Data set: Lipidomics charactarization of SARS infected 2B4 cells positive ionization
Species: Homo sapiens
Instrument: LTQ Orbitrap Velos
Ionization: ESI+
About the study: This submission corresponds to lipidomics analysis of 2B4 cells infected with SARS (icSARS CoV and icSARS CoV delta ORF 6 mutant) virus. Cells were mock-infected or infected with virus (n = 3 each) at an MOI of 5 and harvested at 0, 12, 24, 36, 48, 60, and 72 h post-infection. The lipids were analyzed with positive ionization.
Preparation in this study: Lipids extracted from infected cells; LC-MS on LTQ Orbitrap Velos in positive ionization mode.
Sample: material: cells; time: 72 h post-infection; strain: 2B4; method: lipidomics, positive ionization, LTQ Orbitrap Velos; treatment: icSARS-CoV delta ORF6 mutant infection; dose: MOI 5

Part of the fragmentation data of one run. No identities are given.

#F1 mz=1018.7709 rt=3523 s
357.3086 7
411.2527 16
436.3457 7
476.3874 7
626.4965 9
627.7241 10
634.6003 6
646.6232 12
650.3160 8
676.6586 25
694.7968 27
695.7700 8
696.7376 7
731.0792 12
763.5463 8
830.8486 7
835.8273 13
838.7908 26
847.1317 11
857.0579 9
866.8129 16
874.9979 6
882.6813 21
883.6237 21
887.5615 8
933.6252 25
934.6041 11
941.5988 10
950.6996 7
960.6216 8
962.9722 9
982.5906 26
988.9243 18
1000.6741 100
1001.4545 33
1013.5425 18

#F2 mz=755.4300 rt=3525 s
184.0406 5
340.0846 13
340.9857 8
341.9875 15
361.3481 38
362.3373 20
363.3288 40
364.3001 29
365.3361 8
379.3734 100
380.3810 47
381.3680 84
391.3610 4
392.2542 63
393.2720 61
394.3455 13
571.5479 6
572.5801 15
613.6198 9
614.5804 86
631.5853 6
657.7586 5
695.4752 46
696.4969 98
698.6086 4
699.5607 10
711.5132 13
712.4745 7
737.5229 49
738.4155 79

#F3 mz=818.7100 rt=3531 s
184.0018 100
184.9883 22
185.9979 10
633.5991 8
759.6099 6
799.7353 7
800.7138 16

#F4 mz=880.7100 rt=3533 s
184.0053 100
184.9737 5
739.6706 19
863.5338 4
880.7115 21

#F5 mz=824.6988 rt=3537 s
184.0052 6
632.6574 6
644.6667 100
646.6773 11
662.6714 43
683.6154 9
765.6069 18

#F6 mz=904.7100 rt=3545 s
183.9852 100
592.5073 7
603.6223 7
605.6477 8
721.6113 8
763.6810 6
768.6022 11
844.5267 5
845.5840 23
887.7807 12

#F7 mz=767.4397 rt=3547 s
184.0222 45
339.9606 17
375.3737 34
393.3682 100
586.5917 6
625.5568 9
626.5447 77
627.5179 4
642.6328 6
707.5109 19
708.5847 13
749.7910 10
750.4404 30

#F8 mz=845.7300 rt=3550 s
184.0081 100
185.0084 20
186.0060 5
660.6349 13
786.5776 5
826.7922 6
827.7454 11

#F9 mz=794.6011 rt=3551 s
183.9924 100
264.2122 40
292.2437 5
376.4283 5
523.4655 6
614.6296 85
616.6457 11
632.6433 28
653.5557 63
735.5304 34

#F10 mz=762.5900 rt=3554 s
184.0417 100
185.0253 22
186.0226 10
577.5679 26

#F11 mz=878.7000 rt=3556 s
183.9900 100
605.5634 4
737.6388 39
819.6464 8

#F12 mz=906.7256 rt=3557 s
184.0253 100
184.9179 5
592.4641 9
646.4634 5
723.7162 4
770.6939 4
847.6725 7

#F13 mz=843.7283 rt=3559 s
183.9969 100
184.9029 5
702.6639 11
825.7618 16

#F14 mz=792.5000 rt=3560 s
184.0233 63
184.9424 4
321.9322 16
322.9836 5
417.4453 16
418.4406 47
435.4576 28
436.4597 100
521.5333 4
605.5668 8
606.5972 9
607.5745 62
612.6559 8
651.5581 85
733.5453 9
774.4130 9
775.4804 27

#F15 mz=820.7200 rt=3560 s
124.9992 5
184.0725 100
185.0762 18
186.0769 12

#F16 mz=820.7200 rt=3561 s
184.0014 100
185.0053 24
186.0141 15
549.4731 8
635.6075 5
640.6720 6
679.5438 5
761.6277 6
802.7416 13

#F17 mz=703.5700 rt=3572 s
184.0105 100
340.2671 5
364.2610 16
365.2617 14
685.5841 21

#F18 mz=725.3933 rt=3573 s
333.3234 23
339.9678 18
351.3041 100
361.2401 21
362.2693 26
364.2356 82
365.2409 75
601.5795 6
627.6518 5
666.4706 62
669.6543 4
682.5840 7
707.6486 47
708.4121 42

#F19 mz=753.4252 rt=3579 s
339.9785 16
361.3259 42
362.2722 13
364.2542 7
365.2159 7
379.3577 100
390.3520 5
392.2775 45
393.2492 41
612.5587 9
709.5472 6
710.6226 5
735.7365 24
736.4139 32

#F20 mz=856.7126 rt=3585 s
184.0068 100
184.9820 7
676.6904 4
694.7061 6
715.6981 18
769.5803 4
796.6031 17
797.6142 16
838.7272 22

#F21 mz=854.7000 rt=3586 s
184.0123 100
504.3054 4
655.5475 4
692.7036 6
712.9200 4
713.6677 74
794.6099 9
795.6392 8
796.6060 5
854.6948 7

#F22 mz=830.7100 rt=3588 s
184.0014 100
184.9897 12
668.6801 47
689.6761 14
771.4965 5
812.7402 18

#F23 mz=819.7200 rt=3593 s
184.0126 100
184.9913 23
186.0033 7
800.7732 5
801.7355 11

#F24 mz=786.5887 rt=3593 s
184.0037 64
339.2632 10
364.2454 6
367.3054 5
392.2764 100
395.3452 33
420.3052 20
448.3578 52
474.3542 9
768.6351 23

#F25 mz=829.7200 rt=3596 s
184.0282 100
688.6556 15
811.7396 16

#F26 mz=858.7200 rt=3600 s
183.9927 100
184.9700 18
474.4508 5
673.5528 4
717.7065 10
799.5964 4
815.6190 11
840.7783 5

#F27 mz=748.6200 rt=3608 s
184.0265 100
185.0200 8
364.2415 45
385.2603 17
607.5732 19
730.5648 9

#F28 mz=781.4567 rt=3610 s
339.9508 14
389.3897 37
407.3797 100
656.6410 10
657.6479 5
763.6111 6
764.4205 24

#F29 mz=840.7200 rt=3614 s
648.6899 5
655.5923 14
658.7037 16
659.7094 57
660.6959 100
661.7255 8
662.7115 10
676.6853 6
677.6888 25
678.7002 43
780.6597 29
781.6608 43
782.6572 4

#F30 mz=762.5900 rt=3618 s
184.0086 100
184.9886 24
185.9988 10
577.5222 26
621.5906 8
762.5793 4

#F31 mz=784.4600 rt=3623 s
184.0114 42
339.9773 5
340.9582 4
341.9576 14
343.0041 5
389.4085 11
390.3810 41
391.3934 12
392.3814 14
407.3891 29
408.4034 100
409.3961 30
410.3873 32
600.5817 7
723.6421 5
724.5281 42
725.5327 19
767.2726 54

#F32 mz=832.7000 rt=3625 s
184.0134 100
185.0190 19
185.9825 6
670.7244 5
691.6707 22
773.6118 9

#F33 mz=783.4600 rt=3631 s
184.0094 7
340.0463 12
341.0192 7
342.0478 17
389.3829 40
390.3826 24
391.4087 36
407.4061 100
408.4141 51
409.4021 94
599.5639 5
723.4962 30
724.4993 21
765.3035 9
766.3875 60

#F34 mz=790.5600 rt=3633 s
184.0086 24
605.5416 100
606.1768 5
649.5929 17

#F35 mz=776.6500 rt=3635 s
184.0049 100
184.9998 5
385.2568 13
387.2637 4
390.2485 9
392.2673 34
577.6129 4
591.5326 19
635.5654 7
758.5806 8

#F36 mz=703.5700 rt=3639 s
183.9984 100
364.2277 13
365.2332 10
685.5791 18

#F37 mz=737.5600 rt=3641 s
184.0615 72
185.0717 45
186.0734 20
187.0775 11
263.2316 85
359.3738 9
378.2982 11
379.3837 10
437.4832 9
438.4877 10
466.4930 30
473.2391 14
475.3334 26
494.4698 10
519.4365 18
548.5137 19
583.7204 10
591.6906 78
592.8154 9
596.6597 18
597.5826 9
601.5536 25
613.5829 100
617.6631 15
639.7169 27
650.6382 11
655.3822 11
663.6122 26
676.8406 10
681.6580 53
692.3106 9
702.0505 19
702.6873 80
719.2628 28
719.9576 46
720.7451 65

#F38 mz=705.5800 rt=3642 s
184.0075 100
184.9487 7
579.3845 15
687.5555 10

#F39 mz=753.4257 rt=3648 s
339.9563 18
361.3092 45
362.2186 15
364.2460 13
365.2313 10
379.3331 100
389.3044 6
390.3013 7
392.2594 67
393.2610 54
612.5693 15
709.5108 6
710.6092 6
734.8076 5
735.5974 29
736.4148 34

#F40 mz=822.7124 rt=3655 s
184.0726 33
280.2988 11
292.2988 100
310.3093 11
644.6683 4
